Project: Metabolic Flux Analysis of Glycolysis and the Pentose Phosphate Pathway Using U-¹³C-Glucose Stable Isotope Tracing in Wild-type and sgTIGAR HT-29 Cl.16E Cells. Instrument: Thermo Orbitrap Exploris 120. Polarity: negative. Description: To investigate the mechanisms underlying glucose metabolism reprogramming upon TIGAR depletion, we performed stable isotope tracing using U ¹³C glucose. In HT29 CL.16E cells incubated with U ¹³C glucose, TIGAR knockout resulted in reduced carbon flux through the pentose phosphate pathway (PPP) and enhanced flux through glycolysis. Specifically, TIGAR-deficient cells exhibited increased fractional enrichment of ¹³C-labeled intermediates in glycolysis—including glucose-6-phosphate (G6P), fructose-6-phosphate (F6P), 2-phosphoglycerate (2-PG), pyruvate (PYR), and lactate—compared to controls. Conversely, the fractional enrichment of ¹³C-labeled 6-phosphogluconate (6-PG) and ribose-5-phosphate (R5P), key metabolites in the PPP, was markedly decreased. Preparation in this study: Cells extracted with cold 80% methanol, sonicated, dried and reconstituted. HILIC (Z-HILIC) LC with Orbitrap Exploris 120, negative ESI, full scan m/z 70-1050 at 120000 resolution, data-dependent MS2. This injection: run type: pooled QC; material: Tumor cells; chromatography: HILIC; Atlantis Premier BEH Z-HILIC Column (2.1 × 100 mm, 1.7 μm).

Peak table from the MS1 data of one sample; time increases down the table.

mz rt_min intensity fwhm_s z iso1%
776.0244 7.54 8.0e4 16 - -
473.1107 7.54 7.7e4 16 1 18
579.0749 7.54 5.2e4 22 - -
431.0999 7.54 5.2e4 16 - -
813.9856 7.54 4.3e4 14 1 25
583.9000 7.54 3.1e4 22 - -
779.0013 7.54 2.9e4 17 - -
541.9163 7.54 6.0e4 23 - -
559.1951 7.54 3.9e4 9 1 22
710.0022 7.54 3.5e4 12 1 24
747.1626 7.54 2.9e4 12 - -
688.0106 7.54 2.9e4 12 1 23
672.0343 7.55 1.4e5 12 1 35
565.9669 7.55 6.1e4 26 - -
497.0719 7.55 5.8e4 21 - -
754.0369 7.55 5.3e4 16 - -
716.0096 7.55 4.7e4 13 - -
884.0970 7.55 3.4e4 10 - -
641.1982 7.55 3.1e4 10 1 30
402.0109 7.56 2.4e5 22 1 11
694.0285 7.56 1.5e5 12 - -
645.9011 7.56 6.0e4 27 - -
862.1077 7.56 5.5e4 9 - -
519.9332 7.56 5.1e4 23 1 11
588.9355 7.56 4.5e4 22 - -
514.9442 7.56 4.5e4 15 - -
601.9263 7.56 3.8e4 39 - -
441.9909 7.56 3.2e4 24 - -
791.9969 7.57 3.7e4 15 1 33
610.9191 7.58 6.9e4 24 1 13
661.0783 7.58 5.2e4 23 1 21
858.0227 7.58 3.5e4 20 1 38
484.0019 7.59 6.3e4 25 - -
564.9704 7.60 9.0e4 26 - -
798.0128 7.60 4.9e4 16 - -
1030.8988 7.60 3.1e4 16 1 34
423.9799 7.61 2.9e4 25 - -
547.9237 7.63 4.7e4 34 - -
392.9035 7.63 4.4e4 28 - -
743.0813 7.64 3.2e4 27 - -
585.9501 7.67 1.7e5 35 - -
608.9345 7.68 3.3e4 31 - -
587.9498 7.71 3.3e4 31 - -
689.9353 7.72 9.6e4 36 - -
586.9526 7.72 4.8e4 32 - -
607.9341 7.73 1.3e5 38 - -
651.9078 7.74 4.3e4 35 1 15
629.9274 7.74 7.2e4 36 - -
422.0875 7.77 4.3e4 36 1 19
705.9106 7.77 3.9e4 41 1 26
667.8824 7.77 3.0e4 38 - -
733.9113 7.77 2.9e4 30 - -
711.9215 7.78 4.4e4 42 - -
771.9380 7.83 3.0e4 33 - -
590.9681 7.94 4.3e4 50 - -
427.0185 8.01 3.7e4 53 - -
509.0219 8.04 3.2e4 50 - -
630.9598 8.09 2.9e4 53 - -
632.9525 8.10 3.1e4 48 - -
468.9458 8.11 3.8e4 60 1 11
574.9938 8.12 8.9e4 53 1 16
548.9570 8.13 3.0e4 58 - -
656.9970 8.14 5.1e4 48 1 17
614.9860 8.14 4.7e4 54 1 16
426.9614 8.14 3.0e4 60 - -
410.9873 8.15 2.1e5 63 - -
492.9907 8.16 7.8e4 57 - -
532.9831 8.17 5.5e4 59 - -
550.9492 8.22 4.5e4 56 - -
577.9683 8.29 4.2e4 60 - -
413.9618 8.30 6.3e4 67 - -
495.9651 8.32 4.2e4 62 1 13
450.9799 8.34 5.2e4 64 1 14
598.9552 8.37 3.4e4 54 - -
516.9522 8.43 2.9e4 61 - -
434.9486 8.52 5.1e4 65 - -
535.9575 8.55 2.9e4 59 - -
478.9745 9.35 3.0e4 88 - -
